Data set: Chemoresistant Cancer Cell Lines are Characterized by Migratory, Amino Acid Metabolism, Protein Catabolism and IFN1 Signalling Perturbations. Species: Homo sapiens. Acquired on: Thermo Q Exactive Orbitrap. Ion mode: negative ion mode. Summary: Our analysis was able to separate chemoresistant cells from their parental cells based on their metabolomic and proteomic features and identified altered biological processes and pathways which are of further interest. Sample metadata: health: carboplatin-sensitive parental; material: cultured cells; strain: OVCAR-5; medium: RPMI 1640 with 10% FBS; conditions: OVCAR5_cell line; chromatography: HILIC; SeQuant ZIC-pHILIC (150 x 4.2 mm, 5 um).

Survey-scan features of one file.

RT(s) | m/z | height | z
1648 | 151.0398 | 8.6e5 | -
1648 | 253.2169 | 5.5e5 | -
1648 | 135.9448 | 5.1e5 | -
1648 | 965.6630 | 5.1e5 | 1
1648 | 212.0747 | 4.9e5 | -
1648 | 133.0656 | 4.4e5 | -
1648 | 239.0669 | 4.1e5 | -
1648 | 490.3053 | 3.8e5 | -
1648 | 230.1756 | 3.4e5 | -
1648 | 295.2635 | 3.1e5 | -
1648 | 263.1342 | 3.0e5 | -
1648 | 207.1497 | 2.9e5 | -
1648 | 206.8704 | 2.8e5 | -
1649 | 132.9291 | 7.2e5 | -
1649 | 761.5026 | 6.9e5 | 1
1649 | 160.0764 | 6.4e5 | -
1649 | 299.2586 | 5.5e5 | -
1649 | 91.0219 | 3.9e5 | -
1649 | 239.2011 | 3.9e5 | -
1649 | 225.1374 | 3.6e5 | -
1649 | 238.1081 | 3.5e5 | -
1649 | 154.0870 | 2.8e5 | -
1649 | 677.4331 | 2.6e5 | -
1650 | 219.8635 | 1.3e6 | -
1650 | 287.1608 | 7.5e5 | -
1650 | 513.8304 | 4.6e5 | -
1650 | 223.8598 | 3.4e5 | -
1650 | 220.1344 | 3.0e5 | -
1650 | 311.2587 | 3.0e5 | -
1650 | 287.2415 | 2.8e5 | -
1651 | 397.2255 | 1.3e6 | 1
1651 | 489.3021 | 1.1e6 | -
1651 | 250.1444 | 6.9e5 | -
1651 | 473.3098 | 3.8e5 | -
1651 | 337.2048 | 3.4e5 | -
1651 | 535.3095 | 3.2e5 | -
1651 | 713.4718 | 3.0e5 | -
1651 | 218.8278 | 2.7e5 | -
1652 | 261.1371 | 7.5e5 | -
1652 | 718.4851 | 7.3e5 | 1
1652 | 112.9853 | 6.9e5 | -
1652 | 267.2324 | 5.6e5 | -
1652 | 763.5065 | 2.8e5 | -
1652 | 488.3082 | 1.0e6 | -
1652 | 662.4153 | 3.6e5 | -
1652 | 297.1524 | 3.2e5 | -
1652 | 491.3137 | 2.3e5 | -
1653 | 805.5338 | 5.6e5 | -
1653 | 171.1023 | 2.8e5 | -
1654 | 221.8617 | 1.1e6 | -
1654 | 399.7264 | 3.1e5 | -
1654 | 169.0979 | 3.1e5 | -
1654 | 463.6638 | 2.3e5 | -
1655 | 310.7940 | 5.7e5 | -
1657 | 285.7990 | 1.4e6 | -
1657 | 283.8008 | 1.1e6 | -
1657 | 376.7294 | 3.7e5 | -
1657 | 806.5361 | 3.0e5 | -
1658 | 287.7972 | 6.5e5 | -
1658 | 305.7627 | 6.0e5 | -
1658 | 308.7960 | 5.1e5 | -
1658 | 374.7314 | 5.0e5 | -
1658 | 372.7331 | 2.9e5 | -
1659 | 232.0435 | 4.4e5 | -
1660 | 312.7923 | 2.6e5 | -
1662 | 401.6628 | 5.5e5 | -
1663 | 136.8626 | 1.5e6 | -
1663 | 585.2028 | 7.1e5 | 1
1663 | 563.5596 | 2.8e5 | -
1663 | 589.1982 | 2.6e5 | -
1665 | 403.6605 | 4.6e5 | -
1665 | 561.5615 | 2.5e5 | -
1666 | 232.7635 | 2.5e6 | -
1666 | 234.7610 | 1.8e6 | -
1666 | 230.7658 | 1.5e6 | -
1666 | 96.9353 | 1.2e6 | -
1666 | 405.6583 | 3.1e5 | -
1667 | 236.7585 | 7.0e5 | -
1668 | 89.0242 | 1.9e6 | -
1671 | 89.0242 | 1.9e6 | -
1671 | 549.2691 | 3.7e5 | 1
1672 | 591.3425 | 2.6e5 | 1
1674 | 214.7975 | 1.3e6 | -
1674 | 212.7998 | 8.9e5 | -
1674 | 216.7950 | 7.2e5 | -
1674 | 388.7279 | 2.9e5 | -
1677 | 478.6237 | 2.3e5 | -
1680 | 390.7260 | 4.6e5 | -
1681 | 392.7242 | 3.4e5 | -
1683 | 314.7283 | 1.6e6 | -
1683 | 472.6296 | 8.7e5 | -
1684 | 312.7305 | 2.0e6 | -
1684 | 387.6930 | 1.9e6 | -
1684 | 310.7327 | 1.1e6 | -
1684 | 474.6275 | 8.9e5 | -
1684 | 316.7259 | 7.2e5 | -
1684 | 476.6256 | 5.8e5 | -
1684 | 389.6907 | 4.7e5 | -
1684 | 470.6315 | 3.5e5 | -
1688 | 89.0242 | 1.6e6 | -
1698 | 205.8478 | 4.0e5 | -
1703 | 104.9516 | 2.5e5 | -
1704 | 371.9428 | 2.4e5 | -
1706 | 123.9287 | 3.9e5 | -
1709 | 89.0242 | 1.6e6 | -
1709 | 185.8505 | 3.3e5 | -
1710 | 203.8678 | 2.4e5 | -
1714 | 185.8952 | 3.8e5 | -
1716 | 89.0242 | 1.6e6 | 1
1720 | 214.8591 | 4.5e5 | -
1721 | 203.7970 | 2.5e5 | -
1722 | 139.9173 | 3.4e5 | -
1722 | 213.8630 | 2.4e5 | -
1723 | 290.0126 | 4.7e5 | -
1725 | 404.6481 | 2.8e5 | -
1725 | 205.8687 | 2.4e5 | -
1728 | 185.8903 | 3.2e5 | -
1728 | 205.8479 | 4.9e5 | -
1728 | 187.8836 | 4.2e5 | -
1728 | 203.8498 | 4.0e5 | -
1729 | 265.8003 | 2.4e5 | -
1730 | 256.7999 | 1.7e6 | -
1731 | 187.8520 | 3.2e5 | -
1732 | 258.7980 | 2.2e6 | -
1732 | 180.8640 | 1.1e6 | -
1732 | 338.7301 | 7.7e5 | -
1732 | 205.7998 | 4.2e5 | -
1732 | 187.8800 | 3.5e5 | -
1734 | 400.6519 | 7.1e5 | -
1734 | 320.7197 | 5.0e5 | -
1735 | 283.7662 | 5.2e5 | -
1736 | 322.7181 | 3.1e5 | -
1736 | 508.5609 | 2.3e5 | -
1737 | 285.7642 | 7.5e5 | -
1737 | 398.6542 | 4.0e5 | -
1737 | 95.9514 | 3.3e5 | -
1737 | 121.9495 | 2.6e5 | -
1738 | 205.7943 | 2.9e5 | -
1738 | 203.7971 | 2.6e5 | -
1738 | 185.8359 | 2.4e5 | -
1739 | 205.8637 | 3.9e5 | -
1739 | 185.8952 | 3.4e5 | -
1739 | 203.8081 | 2.8e5 | -
1739 | 248.8191 | 9.4e5 | -
1739 | 169.8731 | 4.7e5 | -
1739 | 252.8149 | 4.6e5 | -
1740 | 210.8630 | 1.5e6 | -
1740 | 212.8614 | 1.3e6 | -
1740 | 234.8492 | 9.8e5 | -
1740 | 287.7621 | 5.7e5 | -
1741 | 260.7959 | 1.1e6 | -
1741 | 121.9306 | 7.4e5 | -
1741 | 402.6497 | 6.0e5 | -
1741 | 187.8486 | 4.0e5 | -
1741 | 267.7983 | 2.7e5 | -
1742 | 336.7325 | 5.2e5 | -
1743 | 205.7987 | 5.6e5 | -
1743 | 203.8015 | 5.0e5 | -
1743 | 185.8395 | 3.9e5 | -
1743 | 203.8602 | 3.1e5 | -
1743 | 187.8889 | 2.6e5 | -
1743 | 207.7962 | 2.3e5 | -
1744 | 171.8712 | 4.1e5 | -
1745 | 203.8498 | 4.5e5 | -
1745 | 168.8649 | 2.5e5 | -
1748 | 89.0242 | 1.6e6 | -
1749 | 319.7853 | 4.8e5 | -
1749 | 187.8941 | 2.4e5 | -
1750 | 340.7285 | 5.0e5 | -
1750 | 372.6984 | 2.6e5 | -
1751 | 321.7835 | 6.3e5 | -
1753 | 250.8168 | 9.2e5 | -
1753 | 188.8697 | 6.0e5 | -
1753 | 205.8479 | 5.8e5 | -
1753 | 376.6947 | 4.0e5 | -
1754 | 374.6967 | 4.7e5 | -
1754 | 96.9694 | 4.7e5 | -
1756 | 185.9004 | 3.2e5 | -
1759 | 89.0242 | 1.6e6 | -
1760 | 275.8378 | 6.3e5 | -
1760 | 234.7608 | 2.6e5 | -
1762 | 185.8852 | 4.2e5 | -
1762 | 187.8386 | 4.1e5 | -
1765 | 323.7819 | 3.0e5 | -
1767 | 205.8642 | 4.0e5 | -
1767 | 203.8658 | 3.3e5 | -
1767 | 185.8952 | 2.3e5 | -
1769 | 143.9186 | 1.0e6 | -
1769 | 294.7299 | 3.0e5 | -
1772 | 187.8388 | 3.0e5 | -
1774 | 205.8479 | 6.6e5 | -
1774 | 205.7998 | 3.5e5 | -
1774 | 205.8692 | 3.0e5 | -
1774 | 203.8705 | 2.5e5 | -
1775 | 205.8580 | 2.7e5 | -
1775 | 369.9442 | 2.3e5 | -
1776 | 89.0242 | 1.5e6 | -
1776 | 277.8362 | 5.4e5 | -
1776 | 205.8056 | 3.3e5 | -
1781 | 203.8499 | 4.5e5 | -
